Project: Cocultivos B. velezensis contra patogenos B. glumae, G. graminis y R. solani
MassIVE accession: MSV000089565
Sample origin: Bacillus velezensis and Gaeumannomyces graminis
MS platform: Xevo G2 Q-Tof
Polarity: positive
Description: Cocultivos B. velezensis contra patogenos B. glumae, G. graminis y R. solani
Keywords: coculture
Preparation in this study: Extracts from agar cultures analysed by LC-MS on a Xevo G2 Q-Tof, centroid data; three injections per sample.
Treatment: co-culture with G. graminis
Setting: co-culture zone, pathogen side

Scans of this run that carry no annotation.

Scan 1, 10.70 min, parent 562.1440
88.080:3
113.133:5
116.047:5
118.049:6
148.064:4
156.081:3
161.062:3
172.121:10
173.124:6
185.087:10
231.139:4
483.357:5
510.366:7
562.137:100

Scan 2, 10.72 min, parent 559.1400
85.104:1
89.062:1
97.100:1
116.055:3
133.091:4
172.119:1
173.058:1
174.106:3
217.115:1
227.126:1
287.147:2
397.144:1
414.293:1
559.141:100

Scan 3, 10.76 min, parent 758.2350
73.049:9
147.069:32
149.048:20
207.036:14
221.090:23
236.154:7
267.007:9
281.056:100
282.056:16
326.973:21
341.025:46
342.025:8
355.074:7
415.046:7

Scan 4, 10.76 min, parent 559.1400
81.073:7
116.055:8
136.121:8
161.062:7
172.129:6
193.041:7
236.040:6
236.062:6
336.226:6
365.082:7
377.225:7
431.253:6
550.278:18
559.140:100

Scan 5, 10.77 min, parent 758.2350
147.069:27
149.049:18
207.036:15
221.090:20
236.153:6
267.005:10
281.057:100
282.059:15
283.055:6
326.973:22
341.024:47
342.024:9
355.076:7
415.042:9

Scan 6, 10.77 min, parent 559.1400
69.074:6
73.028:6
95.090:6
116.055:5
161.065:12
172.118:25
261.161:15
285.046:6
341.340:7
351.170:8
377.207:7
457.315:6
501.391:10
559.140:100

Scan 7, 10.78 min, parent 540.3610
88.024:1
109.099:5
140.110:2
147.133:2
215.016:3
244.278:2
263.244:2
290.293:2
299.280:2
337.223:1
354.177:2
463.241:2
516.844:2
540.360:100

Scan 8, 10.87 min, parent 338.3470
69.073:48
77.041:38
79.057:35
81.073:55
83.089:79
93.073:84
95.088:93
97.069:33
97.104:100
107.088:43
109.104:21
121.105:36
135.121:22
149.138:22

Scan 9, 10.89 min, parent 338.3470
69.073:48
79.059:29
81.072:75
83.089:100
91.058:27
93.073:100
95.089:73
97.068:30
97.105:80
107.088:41
109.106:29
111.082:33
121.105:52
135.121:30

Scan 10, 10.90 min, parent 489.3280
287.167:10
288.168:2
303.162:3
345.209:48
346.211:8
489.326:100

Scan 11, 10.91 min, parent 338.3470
67.057:32
69.073:54
77.043:36
79.057:52
81.072:84
83.089:97
93.073:100
95.088:90
97.069:45
97.105:76
107.089:55
111.084:39
121.106:53
135.121:40

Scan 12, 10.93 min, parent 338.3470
69.072:50
79.057:30
81.073:88
83.088:100
91.057:26
93.072:76
95.088:75
97.069:58
97.103:65
107.089:33
109.104:40
111.083:46
121.105:48
135.119:30
